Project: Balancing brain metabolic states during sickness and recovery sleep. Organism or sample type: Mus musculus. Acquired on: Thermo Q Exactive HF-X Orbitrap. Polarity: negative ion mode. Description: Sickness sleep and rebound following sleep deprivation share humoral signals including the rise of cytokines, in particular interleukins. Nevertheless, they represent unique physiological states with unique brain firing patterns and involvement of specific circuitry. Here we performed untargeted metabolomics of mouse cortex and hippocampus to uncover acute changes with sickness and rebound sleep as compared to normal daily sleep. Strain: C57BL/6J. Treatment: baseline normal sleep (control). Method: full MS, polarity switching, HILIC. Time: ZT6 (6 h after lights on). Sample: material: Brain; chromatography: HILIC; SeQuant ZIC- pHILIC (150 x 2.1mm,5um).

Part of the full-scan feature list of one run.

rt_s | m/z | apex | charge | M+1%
992 | 138.9354 | 1.9e5 | - | -
993 | 372.9023 | 3.8e6 | - | -
993 | 94.9902 | 2.5e6 | - | -
993 | 636.8493 | 2.1e5 | - | -
993 | 549.8701 | 1.4e5 | - | -
994 | 256.9021 | 1.9e5 | - | -
995 | 219.1753 | 2.8e6 | - | -
995 | 129.0920 | 2.4e6 | - | -
995 | 214.9365 | 6.3e5 | - | -
995 | 174.2846 | 1.4e5 | - | -
995 | 647.8399 | 1.4e5 | - | -
996 | 73.0294 | 1.9e6 | - | -
998 | 89.0243 | 1.2e6 | - | -
998 | 724.8320 | 6.9e5 | - | -
999 | 548.8665 | 3.1e6 | - | -
999 | 746.8142 | 3.6e5 | - | -
999 | 350.9075 | 2.7e5 | - | -
999 | 174.9428 | 2.2e5 | - | -
1000 | 78.9590 | 3.3e6 | - | -
1000 | 176.9606 | 1.6e6 | - | -
1000 | 171.1390 | 1.5e6 | - | -
1000 | 824.7872 | 1.8e5 | - | -
1000 | 379.8295 | 1.7e5 | - | -
1002 | 174.9749 | 9.4e5 | - | -
1002 | 625.8580 | 1.8e5 | - | -
1002 | 299.8633 | 1.4e5 | - | -
1002 | 912.7687 | 1.4e5 | - | -
1003 | 900.7959 | 2.1e5 | - | -
1004 | 78.9590 | 3.1e6 | - | -
1004 | 129.0920 | 2.4e6 | - | -
1004 | 713.8406 | 3.7e5 | - | -
1006 | 84.0090 | 1.6e6 | - | -
1006 | 106.0409 | 7.7e5 | - | -
1006 | 109.0406 | 5.5e5 | - | -
1006 | 801.8229 | 3.7e5 | - | -
1006 | 83.0250 | 2.6e5 | - | -
1006 | 812.8137 | 2.2e5 | - | -
1006 | 637.8309 | 2.2e5 | - | -
1006 | 91.0300 | 2.0e5 | - | -
1006 | 148.0516 | 1.8e5 | - | -
1006 | 125.0355 | 1.7e5 | - | -
1006 | 275.8818 | 1.6e5 | - | -
1007 | 94.9902 | 2.6e6 | - | -
1008 | 143.1076 | 3.4e6 | - | -
1008 | 175.9598 | 1.5e6 | - | -
1008 | 174.9609 | 1.0e6 | - | -
1008 | 156.9297 | 3.2e5 | - | -
1008 | 156.9497 | 3.1e5 | - | -
1008 | 350.9329 | 2.9e5 | - | -
1008 | 350.8660 | 1.9e5 | - | -
1008 | 736.8050 | 1.7e5 | - | -
1009 | 219.1753 | 2.9e6 | - | -
1009 | 352.9246 | 9.8e5 | - | -
1009 | 93.0012 | 8.7e5 | - | -
1009 | 549.8480 | 2.0e5 | - | -
1009 | 80.9650 | 1.4e5 | - | -
1011 | 138.0195 | 3.7e6 | - | -
1011 | 176.9606 | 1.7e6 | - | -
1012 | 93.0345 | 3.9e6 | - | -
1012 | 129.0920 | 2.3e6 | - | -
1012 | 176.9358 | 3.7e5 | - | -
1012 | 83.0250 | 3.0e5 | - | -
1012 | 68.0141 | 2.1e5 | - | -
1013 | 143.1076 | 3.3e6 | - | -
1013 | 87.0450 | 3.2e6 | - | -
1013 | 73.0294 | 2.0e6 | - | -
1013 | 332.9100 | 4.3e5 | - | -
1013 | 156.9615 | 2.8e5 | - | -
1015 | 96.9695 | 1.3e6 | - | -
1015 | 272.9240 | 1.1e6 | - | -
1015 | 238.8916 | 1.0e6 | - | -
1016 | 174.9523 | 1.1e6 | - | -
1016 | 158.9502 | 3.9e5 | - | -
1016 | 350.9084 | 3.1e5 | - | -
1016 | 572.8121 | 2.1e5 | - | -
1017 | 121.0293 | 3.9e6 | - | -
1017 | 174.9506 | 4.9e5 | - | -
1017 | 889.8050 | 2.8e5 | - | -
1017 | 725.8140 | 1.8e5 | - | -
1018 | 87.0450 | 3.2e6 | - | -
1018 | 129.0919 | 2.4e6 | - | -
1018 | 171.1390 | 1.5e6 | - | -
1019 | 96.9695 | 1.4e6 | - | -
1019 | 80.9650 | 1.6e5 | - | -
1021 | 129.0920 | 2.4e6 | - | -
1022 | 73.0294 | 1.9e6 | - | -
1024 | 84.0090 | 1.4e6 | - | -
1024 | 281.9338 | 2.0e5 | - | -
1024 | 350.8688 | 1.8e5 | - | -
1025 | 143.1076 | 3.3e6 | - | -
1025 | 219.1753 | 2.9e6 | - | -
1025 | 171.1390 | 1.5e6 | - | -
1025 | 174.9364 | 6.3e5 | - | -
1026 | 156.9421 | 3.1e5 | - | -
1027 | 87.0450 | 3.5e6 | - | -
1027 | 78.9590 | 3.0e6 | - | -
1027 | 89.0243 | 1.2e6 | - | -
1027 | 174.9379 | 1.0e6 | - | -
1027 | 158.1265 | 5.6e5 | - | -
1027 | 156.9496 | 3.1e5 | - | -
1028 | 196.9385 | 3.3e6 | - | -
1028 | 174.9637 | 3.5e5 | - | -
1029 | 156.9624 | 3.0e5 | - | -
1029 | 352.8996 | 1.8e5 | - | -
1029 | 80.9650 | 1.5e5 | - | -
1030 | 174.9521 | 1.0e6 | - | -
1031 | 115.0399 | 9.8e5 | - | -
1031 | 901.7779 | 1.8e5 | - | -
1033 | 350.9723 | 2.0e5 | - | -
1034 | 94.9902 | 2.2e6 | - | -
1034 | 80.9650 | 1.6e5 | - | -
1035 | 129.0920 | 2.5e6 | - | -
1038 | 89.0243 | 1.1e6 | - | -
1038 | 156.9496 | 2.7e5 | - | -
1039 | 96.9695 | 1.2e6 | - | -
1039 | 174.9430 | 2.3e5 | - | -
1040 | 196.9384 | 2.9e6 | - | -
1040 | 78.9590 | 2.8e6 | - | -
1040 | 73.0294 | 1.9e6 | - | -
1042 | 138.0195 | 3.8e6 | - | -
1042 | 143.1076 | 3.3e6 | - | -
1042 | 219.1753 | 2.8e6 | - | -
1043 | 129.0919 | 2.4e6 | - | -
1043 | 94.9906 | 2.2e6 | - | -
1043 | 89.0243 | 1.1e6 | - | -
1043 | 80.9650 | 2.1e5 | - | -
1043 | 318.8577 | 2.0e5 | - | -
1044 | 350.9760 | 1.7e5 | - | -
1045 | 93.0012 | 9.7e5 | - | -
1045 | 174.9142 | 1.7e5 | - | -
1046 | 87.0450 | 3.4e6 | - | -
1046 | 219.1752 | 2.8e6 | - | -
1046 | 84.0090 | 1.5e6 | - | -
1046 | 96.9695 | 1.2e6 | - | -
1046 | 174.9521 | 1.1e6 | - | -
1046 | 174.9373 | 8.5e5 | - | -
1046 | 156.9419 | 2.8e5 | - | -
1047 | 174.9690 | 2.3e5 | - | -
1048 | 174.9636 | 2.5e5 | - | -
1048 | 156.9408 | 1.6e5 | - | -
1049 | 174.0407 | 2.2e5 | - | -
1051 | 96.9695 | 1.2e6 | - | -
1052 | 152.0352 | 5.3e5 | - | -
1053 | 84.0090 | 1.3e6 | 1 | 5
1053 | 93.0012 | 9.0e5 | - | -
1055 | 73.0294 | 2.0e6 | - | -
1055 | 350.9086 | 2.9e5 | - | -
1055 | 156.9420 | 2.6e5 | - | -
1056 | 94.9901 | 1.8e6 | - | -
1056 | 528.8888 | 3.2e5 | - | -
1056 | 107.0362 | 1.6e5 | - | -
1057 | 129.0920 | 2.5e6 | - | -
1057 | 174.9985 | 1.4e5 | - | -
1060 | 87.0450 | 3.3e6 | - | -
1060 | 219.1753 | 2.8e6 | - | -
1060 | 73.0294 | 2.0e6 | - | -
1060 | 171.1390 | 1.6e6 | - | -
1061 | 143.1076 | 3.4e6 | - | -
1061 | 196.9385 | 2.6e6 | - | -
1061 | 96.9695 | 1.3e6 | - | -
1061 | 702.8493 | 9.2e5 | - | -
1061 | 174.9751 | 8.3e5 | - | -
1061 | 790.8319 | 2.4e5 | - | -
1061 | 136.0515 | 1.8e5 | - | -
1061 | 91.0300 | 1.4e5 | - | -
1063 | 174.9601 | 7.6e5 | - | -
1064 | 94.9901 | 2.1e6 | - | -
1065 | 143.1076 | 3.2e6 | - | -
1065 | 89.0243 | 1.2e6 | - | -
1065 | 174.9522 | 1.1e6 | - | -
1065 | 548.8544 | 2.9e5 | - | -
1065 | 350.9077 | 2.7e5 | - | -
1065 | 80.9650 | 1.7e5 | - | -
1068 | 174.9368 | 6.8e5 | - | -
1069 | 78.9590 | 2.8e6 | - | -
1069 | 94.9929 | 4.0e5 | - | -
1069 | 174.9637 | 3.5e5 | - | -
1069 | 174.9429 | 2.1e5 | - | -
1070 | 174.9752 | 8.0e5 | - | -
1071 | 196.9385 | 2.3e6 | - | -
1071 | 527.8880 | 3.3e5 | - | -
1071 | 406.8401 | 1.4e5 | - | -
1071 | 174.9983 | 1.4e5 | - | -
1071 | 825.7706 | 1.4e5 | - | -
1072 | 129.0920 | 2.5e6 | - | -
1072 | 94.9902 | 2.3e6 | - | -
1073 | 143.1076 | 3.4e6 | - | -
1074 | 166.9936 | 1.1e6 | - | -
1074 | 626.8398 | 1.4e5 | - | -
1075 | 96.9695 | 1.3e6 | - | -
1075 | 87.7311 | 3.4e5 | - | -
1075 | 350.9086 | 2.9e5 | - | -
1077 | 196.9385 | 2.3e6 | - | -
1077 | 89.0244 | 1.1e6 | - | -
1078 | 219.1753 | 2.8e6 | - | -
1078 | 78.9590 | 2.7e6 | - | -
1078 | 73.0294 | 2.1e6 | - | -
1078 | 176.9606 | 1.5e6 | - | -
1078 | 174.9373 | 8.4e5 | - | -
1078 | 374.8662 | 6.2e5 | - | -
